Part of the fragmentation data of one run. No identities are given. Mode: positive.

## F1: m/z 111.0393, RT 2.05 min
99.0156 100
88.0218 90
87.0009 37

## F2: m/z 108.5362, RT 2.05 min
98.5315 41
98.5109 100
90.9485 38

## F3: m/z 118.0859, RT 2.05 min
118.3017 6
118.1482 4
118.0861 100

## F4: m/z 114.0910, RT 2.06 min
114.0929 100
91.5480 39

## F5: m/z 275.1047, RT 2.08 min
275.1052 77
251.9235 42
239.2420 46
235.9724 50
230.1365 46
202.9160 55
202.0887 56
191.0620 53
188.0735 100
170.0846 46
162.0468 63
159.0889 46
116.0348 50
107.0719 72

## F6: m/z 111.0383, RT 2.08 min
99.0126 84
97.0316 87
88.0255 76
87.0027 100

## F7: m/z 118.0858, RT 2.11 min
118.0847 100
101.0276 15

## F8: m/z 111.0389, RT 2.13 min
107.8799 36
99.0117 100
97.0297 77
87.0046 97

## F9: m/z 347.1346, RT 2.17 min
331.0767 24
284.1996 23
274.0667 28
269.1458 25
259.0857 21
225.1785 22
212.0790 35
195.0339 29
192.0112 26
186.0885 25
185.0798 100
153.0591 26
149.0789 24
129.1023 20

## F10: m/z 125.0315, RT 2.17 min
117.1369 100
106.9629 88
97.0688 82
89.9383 85

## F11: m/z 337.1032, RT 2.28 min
320.2820 51
287.0452 100
255.0251 84
251.0817 55
235.2065 86
202.0956 11
195.0061 60
140.0638 75
137.0544 53
136.0116 66
133.0854 18
131.0043 67
121.0374 62

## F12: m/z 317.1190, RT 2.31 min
281.1065 63
251.1132 83
251.0785 83
233.9916 76
220.0767 67
209.0748 91
194.0578 83
182.0641 64
178.0787 64
159.1121 71
149.0546 100
132.0645 69
102.0894 100
101.1035 57

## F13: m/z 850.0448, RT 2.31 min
850.0398 45
847.3763 41
809.9952 58
808.0000 100
690.4392 57
655.9675 42
501.1613 70
451.9761 54
377.0857 41
370.9574 43
299.9211 43
291.0604 44
283.1549 58
147.0759 55

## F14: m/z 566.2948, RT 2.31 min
501.1508 87
463.1040 92
449.9497 69
445.0505 84
417.9724 97
402.0808 72
356.1189 84
337.0718 100
325.0384 98
321.1613 100
301.1825 90
299.1401 74
248.0918 97
211.1087 82

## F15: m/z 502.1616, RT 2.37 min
502.1577 100
485.2272 36
453.0757 39
450.9878 35
448.7404 35
397.1215 37
349.1049 37
289.0291 35
262.1120 36
258.1426 37
168.9639 42
159.1140 38
112.0848 37
110.1297 37

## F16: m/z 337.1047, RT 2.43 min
337.1090 100
319.2726 29
315.0914 43
305.1424 33
295.9512 40
279.1319 33
279.0389 28
230.1517 35
198.8953 42
191.0649 28
174.9675 24
147.0519 34
125.0463 55
99.0572 31

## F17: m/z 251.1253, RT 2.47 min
251.1278 100
239.8143 16
235.1090 19
232.1192 18
224.0642 21
217.0497 22
207.0658 20
193.0843 23
158.9235 17
133.9721 21
109.0621 27
107.0884 30
105.0757 22
95.0522 24

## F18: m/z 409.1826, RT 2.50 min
409.1876 100
407.1833 47
363.3089 47
356.1864 40
349.3351 62
306.1709 47
304.1255 46
278.1641 68
220.0826 41
211.0900 37
195.0144 51
183.1010 52
166.0872 51
149.0255 54

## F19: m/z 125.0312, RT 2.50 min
125.0306 100
107.0843 88
89.9684 83

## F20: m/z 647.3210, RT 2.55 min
647.3301 100
645.2519 39
500.2668 80
481.2677 37
472.2653 50
401.1923 46
298.1300 39
287.1630 41
267.1664 35
263.0912 46
233.2744 48
201.1161 37
183.1117 35
181.0515 44

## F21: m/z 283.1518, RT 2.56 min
283.1521 100
261.0861 28
251.0895 68
241.0348 28
235.0479 31
226.1548 19
212.9599 23
211.1130 29
205.0396 19
203.9962 26
193.8722 29
143.0653 22
140.0661 23
91.9592 27

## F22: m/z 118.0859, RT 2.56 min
118.2000 7
118.0861 100

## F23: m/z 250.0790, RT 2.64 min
250.0768 100
235.1577 64
234.1437 57
231.9889 76
227.0198 62
215.1297 85
193.0539 84
191.1033 54
186.9244 57
143.1082 85
135.0858 93
123.0822 64
109.0621 69

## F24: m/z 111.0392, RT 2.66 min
109.3135 51
108.5396 45
99.5287 55
99.0107 41
98.7626 14
98.6659 12
98.5109 100
93.0742 32
82.8082 23
82.2394 17
79.0157 56

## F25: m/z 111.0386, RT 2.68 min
108.0203 79
99.0136 100
97.0317 100

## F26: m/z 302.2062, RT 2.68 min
302.2060 52
267.1212 52
266.1668 50
211.0497 49
208.0999 60
189.1271 61
189.0833 51
172.1130 49
171.1143 69
158.1201 49
143.1176 62
142.1230 59
132.1041 63
86.0965 100

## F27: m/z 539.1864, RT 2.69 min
539.1866 100
518.9972 41
477.2253 41
453.9608 43
441.7356 39
387.1661 40
357.1516 45
350.8158 50
329.1589 45
321.2043 40
297.1631 42
269.1753 40
219.0488 39
214.0494 39

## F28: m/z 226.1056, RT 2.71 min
226.1023 100
211.1363 21
209.1565 25
209.1134 26
207.1774 19
204.9629 25
204.1327 22
201.9742 28
184.9889 18
177.9806 25
149.0935 19
113.0287 21
105.0696 30
95.0852 28

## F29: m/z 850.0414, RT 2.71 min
850.0527 82
808.0029 100
784.7551 44
760.6075 50
687.9500 42
593.1722 38
577.2801 41
487.1647 43
361.0278 56
350.1085 48
281.0214 66
280.1190 44
195.0811 41
187.0685 44

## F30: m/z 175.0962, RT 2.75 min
175.0945 100
159.1014 19
158.9585 21
157.0858 84
141.9641 20
134.0595 21
133.0601 27
129.0932 19
128.0180 27
126.0798 27
111.0830 36
106.9937 30
95.0832 16
83.0670 16

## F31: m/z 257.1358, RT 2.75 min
257.1382 100
241.1429 17
239.8727 11
239.2357 17
239.1464 15
216.0753 17
201.1640 24
195.1004 12
193.0842 16
167.0724 17
161.0910 13
135.0904 20
133.0831 13
89.0543 16

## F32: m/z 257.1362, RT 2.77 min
257.1365 100
241.7267 11
241.0348 23
239.1480 22
239.1220 18
223.1277 14
178.1741 29
162.0791 23
133.0899 23
85.1014 24

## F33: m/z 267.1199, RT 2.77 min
250.1153 20
249.1127 100
244.8802 11
231.1206 11
209.1247 8
205.0860 11
201.1161 10
188.0485 11
187.0847 10
173.0582 14
159.0794 18
145.0984 8
145.0648 8
132.0896 10

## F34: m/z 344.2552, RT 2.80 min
344.2510 51
273.0911 46
258.0917 32
255.0984 34
225.0917 30
217.0996 36
213.1605 100
211.0729 41
199.0663 37
185.1620 46
181.0488 59
163.0729 32
139.0682 33
87.1011 32

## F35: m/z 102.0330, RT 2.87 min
97.0266 64
88.0909 29
88.0227 64
79.0163 100
78.9237 52

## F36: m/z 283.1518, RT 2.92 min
283.1479 100
281.1813 23
281.1347 24
266.1472 27
265.1453 31
237.1220 24
224.1207 27
224.0641 23
219.0163 26
198.0661 28
178.0416 33
177.1329 29
147.0735 28
121.0265 25

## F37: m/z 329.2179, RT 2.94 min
329.2187 50
317.9668 59
313.0938 50
263.1688 50
249.0950 50
225.0593 52
223.0734 59
211.1660 50
189.1271 56
156.1142 51
151.0386 89
149.0606 100
119.0879 54
85.0245 51

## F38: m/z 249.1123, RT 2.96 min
226.9212 59
204.0846 76
203.0324 74
193.0541 98
187.0687 51
173.0951 58
171.0802 100
159.0790 52
148.1160 59
145.1010 51
131.0796 46
119.0836 64
117.0663 73
97.0239 80

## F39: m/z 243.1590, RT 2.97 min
209.1595 67
208.1430 80
158.1127 74
122.0896 100
117.0897 53
83.0490 60

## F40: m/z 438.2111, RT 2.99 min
395.8868 36
307.9373 58
301.1137 35
299.0303 58
281.0583 35
268.0773 66
250.1127 46
249.1497 42
249.1109 100
239.1315 31
226.0984 38
140.0640 45
137.0570 36
101.0717 44

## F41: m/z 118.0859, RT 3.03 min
118.0843 100

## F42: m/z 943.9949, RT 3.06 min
943.9905 100
941.3183 26
880.1107 26
800.3807 26
790.9656 22
702.1688 22
681.1677 24
661.1497 22
653.1540 26
547.2277 35
444.0867 25
432.1325 25
370.2190 28
130.1729 30

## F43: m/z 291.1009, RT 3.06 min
291.1006 100
281.1115 44
273.0836 34
268.0512 35
263.0817 33
249.1044 31
245.0764 45
233.1107 50
223.0833 44
176.1343 25
158.9937 40
147.1145 38
116.9864 43
101.0596 44

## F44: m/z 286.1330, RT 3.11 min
286.1325 74
284.2698 60
284.1659 66
271.2238 60
267.1599 68
230.0490 57
209.1190 100
203.1454 75
190.7872 75
167.0981 73
155.0701 58
141.0938 61
129.0567 88
113.0570 61

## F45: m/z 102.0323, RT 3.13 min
100.0290 51
97.9187 26
97.0316 100
88.0236 77

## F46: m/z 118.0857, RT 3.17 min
118.0869 100
109.5256 15

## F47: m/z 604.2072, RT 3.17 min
604.2104 100
596.3545 23
587.3109 23
567.3645 27
444.1527 26
441.1467 22
310.1109 29
307.1528 24
286.1670 31
286.1199 33
277.1591 22
185.1133 24
181.0490 27
132.8998 24

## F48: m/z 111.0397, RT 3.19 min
100.0290 84
99.1343 14
99.0848 30
99.0143 100
96.0082 52
95.9069 41
88.0218 100

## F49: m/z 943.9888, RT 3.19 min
944.0028 100
849.8259 43
831.7435 48
607.2487 41
547.1623 44
471.1082 38
351.1320 42
295.1444 44
272.0889 40
266.1342 38
233.0752 60
183.1117 55
170.9750 45
167.0673 48

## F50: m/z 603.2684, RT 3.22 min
595.2913 52
555.0959 50
458.1504 54
415.1606 100
331.1054 49
328.1999 71
310.1176 60
284.1089 56
259.0568 52
257.0736 50
217.0876 68
187.0847 73
185.0422 72
167.0673 85

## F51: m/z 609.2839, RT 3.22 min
593.2607 46
546.7717 38
495.0325 41
449.1993 31
385.0758 36
323.1701 53
307.1526 36
247.9383 44
233.0730 100
232.1463 40
232.0736 41
190.0659 46
181.0486 36
144.1206 38

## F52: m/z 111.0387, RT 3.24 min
111.0390 30
101.8525 50
99.9276 34
97.0237 27
96.0724 21
96.0101 86
88.0236 71
87.0038 100
79.0155 74

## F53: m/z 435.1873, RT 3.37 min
417.1780 50
399.1445 49
307.1841 49
259.1497 49
251.1227 50
238.1241 63
233.0792 100
181.0463 51
173.0871 44
167.0728 47
148.0539 55
137.0609 59
133.0797 55
80.9446 47

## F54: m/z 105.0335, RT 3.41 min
105.0332 100
95.0465 14

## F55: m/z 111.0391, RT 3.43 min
99.0077 66
96.0102 90
88.0219 84
87.0065 100

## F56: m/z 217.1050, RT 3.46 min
217.1046 100
202.1098 39
201.1190 33
200.1729 38
186.0666 51
182.1312 40
163.0347 37
137.1337 49
137.0592 31
136.1183 53
134.1033 44
125.0951 34
123.0778 33
119.0835 36

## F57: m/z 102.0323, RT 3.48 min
100.0290 73
97.0277 87
88.0227 100
84.9584 57

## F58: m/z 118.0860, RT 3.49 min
118.0869 100
92.4269 11

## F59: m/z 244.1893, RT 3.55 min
227.1214 57
211.1014 36
210.1608 44
209.1604 66
202.9781 100
190.1287 57
177.9778 52
176.0022 34
161.0077 45
151.1246 41
143.1116 35
140.1578 60
135.1342 71
125.0950 55

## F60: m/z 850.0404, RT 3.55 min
843.9417 73
809.0075 45
808.1540 47
807.9940 100
803.2786 38
693.1837 45
619.3441 39
605.2022 48
451.2744 48
405.1797 52
375.2077 40
255.0884 41
245.9389 41
207.0971 58

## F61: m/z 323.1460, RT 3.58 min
323.1497 100
313.1671 11
299.0745 9
294.1001 9
291.1585 14
284.1926 9
277.2150 9
275.9752 14
270.0824 12
233.1498 11
191.1003 12
181.1478 15
152.0989 11
91.0616 12

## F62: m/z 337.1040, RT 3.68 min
335.1740 73
311.1339 65
305.1492 61
279.2646 80
269.1393 64
267.0561 59
265.1007 58
197.1328 70
188.1141 58
166.0667 100
160.9423 62
158.9962 70
133.1015 61
119.0835 77

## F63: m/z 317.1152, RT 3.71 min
317.1127 100
299.1506 38
291.0369 29
269.0449 26
251.0882 27
234.1438 24
194.0801 26
189.0123 25
159.1166 25
149.0632 25
139.0752 29
135.0535 25
115.0422 33
107.0502 57

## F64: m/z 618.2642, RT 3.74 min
618.2643 53
616.2418 100
615.1272 37
416.9491 37
308.9637 39
289.1475 46
280.9315 35
265.1041 40
195.1006 43
185.0809 37
181.0838 43
163.1135 46
149.1324 34
107.0926 43

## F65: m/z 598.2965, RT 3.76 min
598.2968 72
595.3982 19
549.0334 19
384.2494 23
381.0917 14
337.2069 19
319.1588 20
294.1344 15
277.1458 14
260.0754 17
205.0483 14
185.0754 18
184.0726 100
167.1110 18

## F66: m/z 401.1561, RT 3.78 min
399.2031 100
368.2097 67
368.1830 70
367.1728 61
365.2109 76
349.2002 66
255.1395 68
250.0527 70
247.0798 60
229.0973 72
171.1415 64
165.0870 67
159.0839 66
145.1056 86

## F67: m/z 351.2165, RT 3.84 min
349.2060 80
349.1608 59
333.3052 63
295.1891 54
275.2034 64
268.1261 76
256.0963 59
254.1626 47
233.0804 46
221.1783 77
201.0487 86
189.1271 71
153.1035 100
95.0853 81

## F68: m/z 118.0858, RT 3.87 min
118.0859 100
111.5676 18

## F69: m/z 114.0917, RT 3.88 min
114.3651 9
114.1823 4
114.0920 100
113.0550 16
113.0254 20

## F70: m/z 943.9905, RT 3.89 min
941.5374 79
856.8002 76
794.2786 80
705.2693 80
673.1697 95
662.2386 73
582.1957 92
535.1741 77
445.1051 80
355.1217 82
309.1662 76
284.8970 91
178.0840 77
139.0376 100

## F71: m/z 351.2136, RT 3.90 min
351.2103 100
349.2028 31
349.1271 25
349.0677 41
335.1912 19
247.0909 28
225.0054 22
201.1246 31
147.0831 49
124.1231 32
123.1152 32
109.0579 18
108.9230 48
99.0809 34

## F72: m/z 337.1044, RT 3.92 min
337.1051 100
335.2426 32
335.1877 23
319.0843 24
302.2116 24
277.0929 23
235.0847 24
207.0831 37
187.0658 23
165.0692 43
151.0051 32
137.0779 39
120.0792 32
97.0649 22

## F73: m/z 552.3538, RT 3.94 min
547.3484 51
535.3321 55
410.2297 51
371.0952 46
369.2212 46
287.1833 50
199.0942 50
179.0643 50
177.1117 100
164.1020 46
158.9585 48
133.0865 86
104.1079 58
89.0581 96

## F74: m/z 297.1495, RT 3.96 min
297.1525 100
279.1335 27
273.9581 27
259.1017 31
257.2395 25
243.1227 26
238.1111 29
237.0975 30
219.0899 27
203.9992 26
182.0722 25
181.0677 25
109.0994 36
99.0789 27

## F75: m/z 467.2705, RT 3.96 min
467.2705 100
420.1375 25
293.2113 25
277.1458 29
241.1121 24
221.1161 32
215.1268 26
167.1033 26
155.0974 33
139.1150 28
125.0929 26
109.0662 26
107.0822 26
99.0433 24

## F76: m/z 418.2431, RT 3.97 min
401.0810 76
400.2033 78
287.0520 88
283.1683 82
263.0558 100
257.1853 83
229.1484 81
216.0638 76
191.0703 88
177.1329 74
171.1337 76
151.0368 83
124.0811 79
103.0538 96

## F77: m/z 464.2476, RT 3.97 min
451.2749 83
449.1996 70
407.2195 77
329.1010 90
293.1840 69
289.1508 96
275.1571 83
253.1429 69
248.9223 80
242.0854 70
211.1363 100
203.0973 79
159.1015 73
138.1342 87

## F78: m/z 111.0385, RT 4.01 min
99.0086 100

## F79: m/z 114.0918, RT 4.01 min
114.0914 100
96.0784 50

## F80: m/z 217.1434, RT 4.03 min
217.1456 100
202.1153 21
201.1076 28
199.0942 24
197.0071 36
193.0455 27
193.0013 30
192.9737 38
176.9688 33
175.0777 32
155.0725 29
139.0797 38
135.1179 33
113.0613 50

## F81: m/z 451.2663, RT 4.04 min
449.2455 68
449.2183 100
415.2577 53
407.2032 48
405.1920 44
293.0443 40
246.1417 46
189.1105 38
185.9634 44
183.0767 50
165.0895 46
151.1076 57
133.1014 49
120.9892 38

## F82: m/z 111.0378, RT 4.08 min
99.0116 79
79.0209 100
77.9132 66

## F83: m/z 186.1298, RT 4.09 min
186.1276 30
181.1237 37
171.9928 49
169.0878 23
167.1469 37
167.1121 75
165.0665 28
163.1126 100
125.0617 26
123.1152 54
97.0629 46

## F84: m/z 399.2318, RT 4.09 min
399.2329 100
383.1978 33
381.1707 39
361.2466 29
355.1029 30
353.1986 31
338.1017 28
337.1994 26
302.2597 28
288.1340 31
235.1393 45
183.0982 29
182.0989 29
132.1056 37

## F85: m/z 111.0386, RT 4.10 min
99.0112 65
97.0335 38
88.0218 100
87.0063 45
79.0191 54

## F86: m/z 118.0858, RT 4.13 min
118.0867 100
101.0595 24

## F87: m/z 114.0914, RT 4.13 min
114.0916 100
99.2431 16

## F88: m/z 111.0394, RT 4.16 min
108.0203 99
105.0125 100
100.0290 81
99.0116 82
97.0257 96
88.0199 76

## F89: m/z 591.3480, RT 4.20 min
588.2458 18
498.8617 17
423.0806 16
405.1243 16
380.1494 15
329.0218 15
279.1931 32
278.1898 100
234.1438 20
203.0662 15
191.0841 27
156.0744 17
133.0900 16
119.0879 16

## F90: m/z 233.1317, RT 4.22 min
224.0911 86
217.1523 91
217.1113 77
210.1266 11
199.0972 64
189.0751 55
155.0653 64
146.0483 91
131.0795 91
123.0778 70
117.0660 100

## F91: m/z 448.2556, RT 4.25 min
448.2497 37
446.2638 28
446.2310 26
414.2227 31
413.2122 49
403.2460 26
388.8696 31
333.2217 36
227.1243 100
223.1368 27
201.1642 27
189.0587 31
177.1277 29
172.1130 26

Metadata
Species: Homo sapiens
MS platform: maXis
Study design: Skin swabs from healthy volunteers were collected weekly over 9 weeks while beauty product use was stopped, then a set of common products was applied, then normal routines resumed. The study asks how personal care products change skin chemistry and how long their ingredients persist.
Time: week 0.5
Treatment: personal products before study
Material: skin swab, Foot
Clinical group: healthy
Method: C18 positive ESI, maXis Q-TOF
Dataset: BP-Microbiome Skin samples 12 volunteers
